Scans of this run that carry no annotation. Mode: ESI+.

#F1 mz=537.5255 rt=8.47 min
113.059: 0.101
198.841: 0.085
205.060: 0.069
228.230: 0.087
255.256: 0.118
267.193: 0.073
281.272: 0.120
281.289: 0.155
282.219: 0.127
282.279: 1.000
283.243: 0.064
283.283: 0.418
284.280: 0.089
284.772: 0.045
299.190: 0.080
299.308: 0.351
322.867: 0.059
328.155: 0.080
342.775: 0.050
367.277: 0.090
370.048: 0.045
372.088: 0.080
401.293: 0.127
421.221: 0.062
435.845: 0.062
495.220: 0.043
495.269: 0.056
495.307: 0.163

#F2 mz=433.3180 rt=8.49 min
97.095: 0.396
103.037: 0.198
111.108: 0.149
124.119: 0.146
130.099: 0.195
137.129: 0.172
140.155: 0.152
151.151: 0.143
186.108: 0.109
204.125: 0.189
220.863: 0.160
221.133: 0.112
221.150: 0.109
225.222: 0.235
249.059: 0.103
250.264: 0.155
258.822: 0.123
277.069: 0.120
284.073: 0.358
299.014: 0.100
299.260: 0.109
301.039: 0.103
301.109: 1.000
302.115: 0.375
321.900: 0.103
341.301: 0.152
375.150: 0.183
433.320: 0.221

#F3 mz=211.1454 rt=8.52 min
211.144: 1.000

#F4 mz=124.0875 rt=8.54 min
123.092: 0.145
124.085: 1.000

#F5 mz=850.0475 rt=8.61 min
99.085: 0.073
187.951: 0.064
233.990: 0.065
247.915: 0.064
248.864: 0.059
250.917: 0.081
256.015: 0.072
263.012: 0.073
267.010: 0.070
299.926: 0.076
339.920: 0.053
359.954: 0.075
423.190: 0.058
431.960: 0.073
488.156: 0.090
501.012: 0.075
515.966: 0.057
538.859: 0.077
543.945: 0.126
543.967: 0.102
548.946: 0.060
563.944: 0.081
655.975: 0.086
675.978: 0.131
807.899: 0.078
807.998: 1.000
809.011: 0.201
810.002: 0.071

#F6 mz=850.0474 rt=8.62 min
175.990: 0.060
233.173: 0.058
236.968: 0.060
246.075: 0.086
248.907: 0.068
248.996: 0.070
251.949: 0.065
256.970: 0.058
265.017: 0.068
267.940: 0.071
276.972: 0.071
339.898: 0.068
359.941: 0.093
388.982: 0.062
431.953: 0.104
451.917: 0.067
453.933: 0.096
514.996: 0.084
523.946: 0.087
563.968: 0.197
675.957: 0.064
675.989: 0.065
693.981: 0.058
808.002: 1.000
808.924: 0.099
809.009: 0.165
810.015: 0.067
850.050: 0.502

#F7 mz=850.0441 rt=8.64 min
117.095: 0.057
190.906: 0.125
228.909: 0.051
234.970: 0.067
237.957: 0.052
292.919: 0.058
316.766: 0.056
319.938: 0.051
337.944: 0.054
350.980: 0.052
359.047: 0.057
371.086: 0.065
432.943: 0.054
451.959: 0.089
460.982: 0.134
495.963: 0.077
523.964: 0.123
564.978: 0.059
655.982: 0.139
675.989: 0.247
676.976: 0.089
720.438: 0.082
807.658: 0.071
807.807: 0.052
807.878: 0.072
808.000: 1.000
808.983: 0.363
811.449: 0.065

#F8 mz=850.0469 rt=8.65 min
184.069: 0.067
203.128: 0.121
227.920: 0.071
245.897: 0.064
245.934: 0.076
246.902: 0.101
275.993: 0.067
287.938: 0.069
299.929: 0.086
317.936: 0.065
319.933: 0.172
320.927: 0.068
339.929: 0.069
353.975: 0.065
409.165: 0.069
471.952: 0.083
509.458: 0.082
541.996: 0.075
563.882: 0.069
675.926: 0.069
675.983: 0.137
676.989: 0.074
696.011: 0.067
807.917: 0.101
808.008: 1.000
808.885: 0.088
808.990: 0.190
850.052: 0.657

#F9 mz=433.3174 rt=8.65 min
95.085: 0.150
97.100: 0.099
99.084: 0.099
125.124: 0.163
137.131: 0.099
159.113: 0.051
195.104: 0.154
204.120: 0.090
222.161: 0.086
225.224: 0.099
230.983: 0.148
266.080: 0.118
267.108: 0.099
271.223: 0.069
284.090: 0.081
299.270: 0.101
301.115: 1.000
302.130: 0.077
305.139: 0.060
341.298: 0.075
431.246: 0.047
431.266: 0.077
433.322: 0.073

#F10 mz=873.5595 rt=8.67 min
109.035: 0.019
163.110: 0.019
185.038: 0.018
271.224: 0.056
272.169: 0.021
272.249: 0.030
299.236: 0.018
305.083: 0.018
313.280: 0.024
314.274: 0.033
347.118: 0.025
349.090: 0.021
405.144: 0.040
455.277: 0.024
509.467: 0.017
510.469: 0.038
617.318: 0.147
618.324: 0.061
619.331: 0.023
631.316: 0.025
645.292: 0.022
645.347: 0.034
646.349: 0.026
659.298: 0.020
659.362: 0.056
660.363: 0.056
821.867: 0.019
873.555: 1.000

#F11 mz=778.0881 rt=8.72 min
100.089: 0.156
175.134: 0.143
245.935: 0.099
273.174: 0.186
291.219: 0.136
297.898: 0.117
299.055: 0.179
318.914: 0.120
330.033: 0.106
331.729: 0.131
337.942: 0.113
347.995: 0.115
355.999: 0.124
371.238: 0.097
373.085: 0.097
409.928: 0.186
429.906: 0.108
449.952: 0.216
457.129: 0.099
561.971: 0.143
583.965: 0.097
607.458: 0.113
693.989: 1.000
694.900: 0.110
694.994: 0.253
735.937: 0.136
736.025: 0.437
738.031: 0.103

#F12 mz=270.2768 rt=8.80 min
114.092: 0.227
140.116: 0.183
167.142: 0.176
252.110: 0.176
270.274: 1.000

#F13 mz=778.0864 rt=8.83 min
175.129: 0.174
187.139: 0.161
190.899: 0.168
203.112: 0.154
208.921: 0.154
216.959: 0.144
281.035: 0.161
297.896: 0.141
297.933: 0.312
389.112: 0.174
430.964: 0.141
445.140: 0.154
447.100: 0.141
449.930: 0.285
501.941: 0.161
541.940: 0.195
561.961: 0.188
562.976: 0.144
582.949: 0.161
591.237: 0.174
598.004: 0.168
693.845: 0.131
693.915: 0.134
693.990: 1.000
694.952: 0.134
694.993: 0.325
736.040: 0.567
778.079: 0.758

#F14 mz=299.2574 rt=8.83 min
259.124: 1.000

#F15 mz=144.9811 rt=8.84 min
121.967: 1.000
123.963: 0.210
144.981: 0.770

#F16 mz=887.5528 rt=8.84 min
186.110: 0.044
229.889: 0.047
243.219: 0.050
272.231: 0.039
300.259: 0.123
323.093: 0.068
327.263: 0.069
327.293: 0.042
353.263: 0.045
373.931: 0.054
405.107: 0.057
421.107: 0.056
429.081: 0.038
523.417: 0.050
524.475: 0.131
525.378: 0.043
525.486: 0.051
550.232: 0.062
597.958: 0.056
617.303: 0.078
645.342: 0.183
646.348: 0.097
675.013: 0.035
725.481: 0.050
843.986: 0.102
883.641: 0.058
884.618: 0.036
887.558: 1.000

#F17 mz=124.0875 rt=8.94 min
123.092: 0.071
124.056: 0.126
124.087: 1.000

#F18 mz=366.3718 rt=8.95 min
98.984: 1.000
125.093: 0.800
167.137: 0.971
170.152: 0.785
184.153: 0.486
191.178: 0.772
226.215: 0.457
249.254: 0.671
280.258: 0.457
349.343: 0.657

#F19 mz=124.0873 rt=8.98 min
123.094: 0.110
123.965: 0.088
124.038: 0.091
124.057: 0.188
124.087: 1.000

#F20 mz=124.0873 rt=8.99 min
123.090: 0.062
123.965: 0.045
124.063: 0.148
124.088: 1.000

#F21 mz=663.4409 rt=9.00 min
175.140: 0.078
233.180: 0.102
235.084: 0.061
251.062: 0.076
307.110: 0.120
327.079: 0.278
328.077: 0.051
359.973: 0.051
383.135: 0.271
384.136: 0.131
385.139: 0.065
439.201: 0.488
440.202: 0.168
451.957: 0.055
495.190: 0.054
495.263: 1.000
496.275: 0.335
496.578: 0.087
500.374: 0.065
551.319: 0.430
552.341: 0.274
554.338: 0.057
607.297: 0.066
607.394: 0.268
608.266: 0.053
608.362: 0.112
608.404: 0.295
636.413: 0.050

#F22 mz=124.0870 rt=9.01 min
124.064: 0.147
124.087: 1.000
124.135: 0.044
124.440: 0.044

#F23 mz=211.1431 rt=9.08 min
183.149: 1.000

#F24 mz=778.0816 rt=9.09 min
167.048: 0.325
223.058: 0.226
242.853: 0.192
285.012: 0.571
297.075: 0.229
299.049: 0.429
300.067: 0.328
315.099: 0.266
355.059: 0.475
356.075: 0.201
357.072: 0.285
362.029: 0.201
371.100: 1.000
372.101: 0.554
373.075: 0.201
389.113: 0.198
429.090: 0.192
445.121: 0.604
446.124: 0.322
505.110: 0.441
519.158: 0.260
561.950: 0.206
663.423: 0.282
693.942: 0.378
693.989: 0.850
695.000: 0.198
736.021: 0.458
736.067: 0.297

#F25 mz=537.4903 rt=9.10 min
117.096: 0.058
174.025: 0.080
209.070: 0.040
209.184: 0.070
233.174: 0.049
251.231: 0.055
267.253: 0.031
282.277: 0.148
299.300: 0.144
355.071: 0.049
364.172: 0.044
389.373: 0.049
416.166: 0.086
441.190: 0.070
477.278: 0.049
489.797: 0.050
516.415: 0.074
535.410: 0.048
537.486: 1.000

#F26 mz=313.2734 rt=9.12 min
95.087: 1.000
232.751: 0.414
234.126: 0.483
239.211: 0.425

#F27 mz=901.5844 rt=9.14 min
271.226: 0.032
272.244: 0.018
299.257: 0.037
300.269: 0.023
313.276: 0.031
314.282: 0.017
341.304: 0.042
342.312: 0.029
347.101: 0.017
363.096: 0.026
365.106: 0.021
405.137: 0.045
537.480: 0.029
538.491: 0.069
539.475: 0.019
539.508: 0.035
556.505: 0.036
617.250: 0.019
617.322: 0.124
618.316: 0.021
645.353: 0.110
646.361: 0.030
659.363: 0.080
687.379: 0.045
897.582: 0.036
897.645: 0.018
898.631: 0.022
901.585: 1.000

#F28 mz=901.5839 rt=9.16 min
208.919: 0.042
223.144: 0.035
231.080: 0.040
240.224: 0.049
271.219: 0.053
300.266: 0.043
313.269: 0.107
314.294: 0.058
325.130: 0.037
341.271: 0.050
341.303: 0.050
355.176: 0.035
364.097: 0.041
365.095: 0.066
405.122: 0.064
415.035: 0.052
455.335: 0.043
469.289: 0.046
497.322: 0.035
538.504: 0.055
539.460: 0.040
539.515: 0.049
617.298: 0.120
645.346: 0.052
659.310: 0.067
659.371: 0.064
898.623: 0.045
901.592: 1.000

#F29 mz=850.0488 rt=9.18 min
179.137: 0.068
186.220: 0.061
216.957: 0.058
227.910: 0.073
228.923: 0.061
234.165: 0.065
236.955: 0.063
237.960: 0.074
245.933: 0.098
269.939: 0.059
299.036: 0.059
300.038: 0.055
328.934: 0.063
339.935: 0.070
355.063: 0.067
359.935: 0.058
368.970: 0.059
371.094: 0.068
383.005: 0.082
482.010: 0.054
655.977: 0.079
675.906: 0.055
675.998: 0.106
680.986: 0.063
783.410: 0.055
808.003: 1.000
808.992: 0.157
850.052: 0.443

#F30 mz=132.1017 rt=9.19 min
86.095: 0.181
121.961: 0.131
132.100: 1.000

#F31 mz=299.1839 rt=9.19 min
163.074: 0.122
190.899: 0.196
241.151: 0.171
253.177: 0.042
281.926: 0.136
297.130: 0.178
299.185: 1.000

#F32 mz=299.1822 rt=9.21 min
132.100: 0.167
225.050: 0.190
253.175: 0.182
299.186: 1.000

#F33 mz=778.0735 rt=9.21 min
197.110: 0.117
246.920: 0.102
281.034: 0.134
297.932: 0.318
299.078: 0.117
316.948: 0.242
359.018: 0.117
375.092: 0.120
389.104: 0.093
391.964: 0.114
409.957: 0.105
434.949: 0.149
439.980: 0.134
467.994: 0.120
469.949: 0.128
470.307: 0.120
520.131: 0.102
541.964: 0.155
579.987: 0.093
609.246: 0.114
663.351: 0.117
693.981: 1.000
695.014: 0.294
695.992: 0.093
735.982: 0.160
736.046: 0.312
737.079: 0.120
778.070: 0.292

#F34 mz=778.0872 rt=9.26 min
174.088: 0.128
197.956: 0.126
215.949: 0.152
225.929: 0.195
236.961: 0.139
244.209: 0.203
251.084: 0.166
256.935: 0.158
281.057: 0.166
292.929: 0.270
297.084: 0.211
357.070: 0.134
371.111: 0.297
375.087: 0.160
399.981: 0.128
419.965: 0.142
429.953: 0.126
430.087: 0.136
447.088: 0.144
500.029: 0.144
561.957: 0.246
581.986: 0.166
693.984: 1.000
694.977: 0.128
735.966: 0.152
736.046: 0.214
737.071: 0.225
778.086: 0.243

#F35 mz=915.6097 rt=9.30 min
87.099: 0.039
175.140: 0.059
237.062: 0.035
259.072: 0.035
265.114: 0.033
299.249: 0.046
299.275: 0.036
300.266: 0.112
327.281: 0.032
328.292: 0.066
356.035: 0.039
365.062: 0.046
405.138: 0.089
525.408: 0.041
527.312: 0.042
537.451: 0.035
552.534: 0.049
553.511: 0.041
590.064: 0.031
631.298: 0.035
645.347: 0.340
646.340: 0.084
673.372: 0.116
673.413: 0.071
753.572: 0.032
911.633: 0.076
913.645: 0.032
915.602: 1.000

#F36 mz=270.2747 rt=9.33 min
137.096: 0.102
213.131: 0.058
237.147: 0.066
254.995: 0.063
270.277: 1.000

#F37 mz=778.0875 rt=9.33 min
150.018: 0.153
203.136: 0.120
282.859: 0.111
285.019: 0.130
286.241: 0.155
287.295: 0.132
287.997: 0.144
315.942: 0.120
320.037: 0.083
325.973: 0.088
370.333: 0.095
371.105: 0.107
417.024: 0.102
435.190: 0.151
439.963: 0.088
444.686: 0.123
449.957: 0.095
494.997: 0.155
510.450: 0.093
513.099: 0.102
541.979: 0.229
561.979: 0.104
677.047: 0.083
693.983: 1.000
694.993: 0.364
735.979: 0.083
736.033: 0.292
736.085: 0.088

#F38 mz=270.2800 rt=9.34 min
211.146: 0.105
214.126: 0.050
219.154: 0.065
270.283: 1.000

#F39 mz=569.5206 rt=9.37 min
135.117: 0.212
201.180: 0.199
217.168: 0.111
229.127: 0.155
229.224: 0.168
233.141: 0.120
255.022: 0.142
271.014: 0.123
271.221: 0.218
285.242: 1.000
286.244: 0.332
299.208: 0.136
299.258: 0.193
299.286: 0.133
314.070: 0.127
314.330: 0.165
327.299: 0.123
341.270: 0.240
341.301: 0.747
342.310: 0.487
348.830: 0.215
355.331: 0.218
437.233: 0.136
537.505: 0.133
551.503: 0.399
552.514: 0.256
566.528: 0.123
566.576: 0.111

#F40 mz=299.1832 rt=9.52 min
281.174: 0.096
299.184: 1.000

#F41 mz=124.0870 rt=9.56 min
86.705: 0.048
124.087: 1.000

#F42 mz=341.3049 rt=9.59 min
95.084: 1.000
99.117: 0.359
183.107: 0.453
207.101: 0.590
272.006: 0.274
297.186: 0.282
322.321: 0.291

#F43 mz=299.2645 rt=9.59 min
283.052: 1.000
297.301: 0.647

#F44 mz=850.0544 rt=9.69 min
175.978: 0.054
182.964: 0.097
203.081: 0.054
235.092: 0.111
246.924: 0.062
248.918: 0.081
257.161: 0.068
276.963: 0.084
283.102: 0.064
328.972: 0.065
339.940: 0.091
359.914: 0.056
383.119: 0.073
451.963: 0.126
499.377: 0.094
523.944: 0.057
574.014: 0.065
577.122: 0.057
675.943: 0.084
680.379: 0.056
790.939: 0.060
807.901: 0.065
807.999: 1.000
808.986: 0.086
809.025: 0.146
810.013: 0.130
847.586: 0.095
850.059: 0.292

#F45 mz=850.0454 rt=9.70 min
230.930: 0.106
235.975: 0.063
237.127: 0.099
243.933: 0.065
246.922: 0.153
285.012: 0.061
291.188: 0.075
301.143: 0.070
371.100: 0.174
373.069: 0.086
373.099: 0.061
374.036: 0.060
407.293: 0.071
421.229: 0.078
431.972: 0.061
471.100: 0.065
543.958: 0.061
544.953: 0.080
577.495: 0.065
584.977: 0.061
656.005: 0.070
675.962: 0.116
787.941: 0.061
805.513: 0.061
807.989: 1.000
809.006: 0.151
810.029: 0.106
850.056: 0.386

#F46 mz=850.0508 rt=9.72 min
164.954: 0.092
176.000: 0.107
203.132: 0.092
245.932: 0.072
248.903: 0.072
297.084: 0.076
300.927: 0.069
310.007: 0.069
321.905: 0.086
340.978: 0.085
355.067: 0.079
355.949: 0.081
371.090: 0.121
371.998: 0.102
373.080: 0.107
407.956: 0.077
412.905: 0.093
480.021: 0.107
563.949: 0.069
655.974: 0.088
657.010: 0.092
687.208: 0.095
793.491: 0.076
807.877: 0.107
808.001: 1.000
809.016: 0.166
831.732: 0.069
850.043: 0.396

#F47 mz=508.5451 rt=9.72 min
223.091: 0.096
241.198: 0.047
253.121: 0.062
254.248: 0.062
256.260: 0.145
265.191: 0.043
271.250: 0.044
284.821: 0.018
311.174: 0.041
325.156: 0.041
443.208: 0.022
449.270: 0.039
451.295: 0.040
477.452: 0.047
487.470: 0.057
488.501: 0.040
491.157: 0.058
508.543: 1.000

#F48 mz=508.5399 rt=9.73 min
113.138: 0.022
178.112: 0.030
183.222: 0.047
187.174: 0.018
191.174: 0.028
204.193: 0.028
218.196: 0.028
233.128: 0.054
251.142: 0.027
254.250: 0.026
255.243: 0.022
256.269: 0.057
257.264: 0.031
260.990: 0.027
271.266: 0.024
272.280: 0.032
281.299: 0.025
282.258: 0.027
282.284: 0.060
283.262: 0.022
285.267: 0.018
299.296: 0.035
308.084: 0.018
321.273: 0.022
433.260: 0.025
489.500: 0.020
505.404: 0.028
508.544: 1.000

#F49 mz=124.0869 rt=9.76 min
106.075: 0.037
124.088: 1.000

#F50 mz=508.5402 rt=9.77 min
97.104: 0.024
149.136: 0.014
161.817: 0.011
226.210: 0.021
227.220: 0.013
240.269: 0.019
253.257: 0.022
254.238: 0.017
256.228: 0.020
256.260: 0.027
260.879: 0.012
261.261: 0.007
265.192: 0.011
270.311: 0.024
282.262: 0.017
282.293: 0.013
282.857: 0.012
284.273: 0.021
284.746: 0.011
284.927: 0.015
285.283: 0.019
295.082: 0.036
299.293: 0.010
300.312: 0.013
308.153: 0.019
375.001: 0.024
505.516: 0.007
508.543: 1.000

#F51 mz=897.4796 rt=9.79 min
145.121: 0.078
159.076: 0.070
163.112: 0.447
205.124: 0.108
213.090: 0.070
249.103: 0.096
415.174: 0.298
472.235: 0.111
514.256: 0.093
563.223: 1.000
564.188: 0.149
564.237: 0.264
566.238: 0.082
619.161: 0.084
619.260: 0.182
619.314: 0.181
622.278: 0.071
675.293: 0.079
675.346: 0.489
676.271: 0.125
676.367: 0.210
677.370: 0.161
729.250: 0.111
729.303: 0.380
730.280: 0.120
733.427: 0.088
785.354: 0.143
842.416: 0.078

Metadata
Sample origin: Staphylococcus epidermidis
Instrument: maXis
Extract: methanol
Setting: healthy human skin isolate
Medium: Tryptic Soy Broth
Material: bacterial culture supernatant extract
Title: Staphylococcus healthy skin isolates
